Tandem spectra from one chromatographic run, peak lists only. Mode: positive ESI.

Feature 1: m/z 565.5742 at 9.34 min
281.3014 16
282.2819 100
283.2881 25
299.3073 27
300.3094 9
309.3306 20
310.3144 100
311.3167 31
327.3418 24
565.5747 5

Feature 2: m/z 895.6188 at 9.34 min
216.9256 1
227.2020 2
228.2061 3
234.1943 1
553.2778 1
892.6738 1
895.6233 100

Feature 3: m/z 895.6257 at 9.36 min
227.2027 3
228.2064 2
277.2241 1
892.6821 1
895.6216 100

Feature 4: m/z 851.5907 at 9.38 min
227.2025 2
228.2055 2
848.6489 1
851.5963 100

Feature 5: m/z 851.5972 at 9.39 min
227.2039 4
228.2066 2
277.2155 1
847.6484 1
851.5975 100

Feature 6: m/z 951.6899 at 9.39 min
266.2851 1
309.2790 4
310.2828 1
346.7932 1
587.5581 2
949.6674 2
951.6855 100

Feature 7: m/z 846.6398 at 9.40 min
133.0894 4
227.2035 100
228.2055 14
233.1969 4
277.2171 10
846.6364 20

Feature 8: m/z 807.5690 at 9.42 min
227.2023 2
228.2066 2
804.6216 1
807.5701 100

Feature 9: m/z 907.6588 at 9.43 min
277.2160 1
309.2824 5
310.2876 4
587.5565 1
905.6447 1
907.6602 100

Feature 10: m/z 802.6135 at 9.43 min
227.2030 100
228.2070 11
277.2202 8
802.6173 21

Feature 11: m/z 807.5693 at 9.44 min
227.2030 3
228.2084 2
229.2088 1
804.6137 1
807.5698 100

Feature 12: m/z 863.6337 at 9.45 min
266.2854 1
308.3049 1
309.2814 3
310.2841 2
697.5645 1
861.6107 1
863.6326 100

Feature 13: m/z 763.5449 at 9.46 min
227.2018 1
228.2059 1
763.5424 100

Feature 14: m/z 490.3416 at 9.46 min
208.0460 26
210.0413 3
219.0645 3
490.3402 100

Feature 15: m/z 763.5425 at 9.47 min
227.2030 1
228.2077 1
763.5427 100

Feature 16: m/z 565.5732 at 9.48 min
281.2979 16
282.2823 100
283.2852 20
299.3092 22
300.3104 6
309.3291 17
310.3139 89
311.3178 18
327.3392 20
328.3441 6
565.5676 6

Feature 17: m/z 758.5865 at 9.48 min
227.2034 100
228.2052 20
233.1906 5
277.2195 6
758.5918 12

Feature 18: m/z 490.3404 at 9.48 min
184.8915 6
208.0450 20
209.0518 6
490.3418 100

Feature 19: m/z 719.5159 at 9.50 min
227.1997 1
264.2730 1
719.5162 100

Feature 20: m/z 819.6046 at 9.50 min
191.1086 1
308.3108 1
309.2827 1
310.2797 1
311.2885 1
342.7727 1
817.6016 1
819.6063 100

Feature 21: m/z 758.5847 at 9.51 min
165.0926 5
227.2030 100
228.2056 16
277.2173 9
321.2482 4
758.5899 20

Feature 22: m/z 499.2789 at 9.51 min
80.9492 8
184.8886 6
497.2821 6
497.3869 7
499.2823 100

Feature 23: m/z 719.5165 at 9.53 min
227.1989 1
719.5159 100

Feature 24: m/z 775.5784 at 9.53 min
216.9276 1
309.2787 1
310.2927 1
719.5087 1
773.5762 1
775.5797 100

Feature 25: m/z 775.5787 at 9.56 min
309.2793 1
310.2910 3
719.5394 1
773.5682 2
775.5792 100

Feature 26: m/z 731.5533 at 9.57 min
309.2869 1
728.7856 1
731.5532 100

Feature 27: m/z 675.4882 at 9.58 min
95.0858 1
147.1188 1
175.1485 1
215.1820 1
221.1562 1
247.1724 1
261.1864 1
265.2546 1
275.2026 1
283.2665 1
339.2758 1
357.2821 7
358.2841 2
538.5272 1
672.4412 1
675.4890 100

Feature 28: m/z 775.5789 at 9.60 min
773.5627 100
775.5762 93

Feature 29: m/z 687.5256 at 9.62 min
184.8914 1
216.9213 1
256.8288 1
279.2350 1
626.4229 1
684.4914 1
685.4075 2
687.5240 100

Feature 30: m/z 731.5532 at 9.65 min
198.8639 4
675.4395 4
729.4434 7
729.5323 99
731.5512 100

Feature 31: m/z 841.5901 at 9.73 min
80.9467 2
781.1846 3
782.1954 3
783.1956 3
784.2025 2
838.5961 2
838.6835 2
839.0785 4
839.6154 2
839.6796 2
841.5908 100

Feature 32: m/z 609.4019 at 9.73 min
184.8930 4
374.2717 4
574.4428 4
609.4043 100

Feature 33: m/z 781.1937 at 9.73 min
149.0421 3
223.0641 5
225.0428 4
285.0152 6
299.0679 6
301.0598 5
302.0645 3
341.0217 5
342.0188 3
343.0176 3
355.0736 14
356.0750 8
357.0783 11
359.0327 4
360.0333 4
361.0389 3
371.1031 3
373.0998 3
429.0942 4
625.4266 4
778.5404 5
779.5206 4
781.1964 100

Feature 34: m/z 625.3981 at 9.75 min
477.9948 5
540.0115 12
622.0353 100
623.0394 23
625.3989 17

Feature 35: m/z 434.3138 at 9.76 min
80.9485 4
184.8904 9
434.3123 100

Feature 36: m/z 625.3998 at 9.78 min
477.9949 5
540.0122 12
558.0240 4
622.0360 100
623.0388 26
625.3988 18

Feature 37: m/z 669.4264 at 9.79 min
282.2903 1
342.7680 2
359.0212 1
669.4285 100

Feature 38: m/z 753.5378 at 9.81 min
256.8211 2
284.8194 3
753.5386 100

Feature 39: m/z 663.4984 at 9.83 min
128.0348 3
133.0849 3
196.8729 3
302.8060 3
359.2730 3
421.2730 16
422.2776 5
576.4675 14
577.4681 5
601.5004 3
625.4371 3
645.5008 3
661.4706 5
661.5759 3
663.5010 100

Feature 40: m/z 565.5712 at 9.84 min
184.8893 6
281.3010 20
282.2816 100
283.2845 9
299.3092 22
300.3091 10
309.3292 20
310.3151 90
311.3203 21
327.3388 22
342.7706 5
565.5750 11

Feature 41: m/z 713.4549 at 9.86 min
200.8626 2
216.9221 2
414.3104 3
709.5093 5
710.5120 27
711.4509 2
711.5134 10
713.4533 100

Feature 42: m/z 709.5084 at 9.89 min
89.0605 11
133.0854 8
242.8506 12
414.3030 10
691.4753 8
707.1739 18
709.5097 100

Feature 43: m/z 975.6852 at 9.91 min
133.0810 1
216.9228 2
307.2703 3
309.2733 1
971.7352 3
975.6870 100

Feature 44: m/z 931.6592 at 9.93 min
269.2438 1
277.2206 1
307.2662 3
308.2683 2
927.7170 1
928.7110 1
931.6608 100

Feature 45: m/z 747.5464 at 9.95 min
162.9086 3
216.9263 3
242.8483 3
342.7736 3
744.4930 3
745.4623 3
747.5461 100

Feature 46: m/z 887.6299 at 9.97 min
307.2674 3
308.2725 2
309.2707 1
884.6812 1
887.6339 100

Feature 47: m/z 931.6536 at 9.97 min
196.8708 2
217.1099 1
307.2647 5
931.6604 100

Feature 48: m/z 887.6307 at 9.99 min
254.8260 1
307.2676 3
308.2695 2
309.2754 1
884.6879 1
887.6329 100

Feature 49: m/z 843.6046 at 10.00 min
233.1949 1
269.2523 1
307.2641 2
308.2719 1
840.6522 1
843.6064 100

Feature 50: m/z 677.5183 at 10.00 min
226.9566 4
254.8231 3
342.7790 5
417.2675 4
435.2866 11
436.2867 4
536.5474 4
590.4821 14
591.4839 5
659.4998 5
675.5742 4
677.5163 100

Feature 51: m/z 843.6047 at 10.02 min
269.2473 1
307.2674 1
308.2685 1
843.6064 100

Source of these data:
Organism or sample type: Homo sapiens
MS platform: maXis
Preparation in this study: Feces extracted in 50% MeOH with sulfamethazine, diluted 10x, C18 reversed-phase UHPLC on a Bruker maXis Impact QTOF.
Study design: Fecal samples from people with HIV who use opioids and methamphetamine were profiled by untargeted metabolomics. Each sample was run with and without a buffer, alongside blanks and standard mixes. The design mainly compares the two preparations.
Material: feces
Treatment: with buffer
Extract: 50% methanol
Method: C18 RP-UHPLC, Bruker maXis Impact
Clinical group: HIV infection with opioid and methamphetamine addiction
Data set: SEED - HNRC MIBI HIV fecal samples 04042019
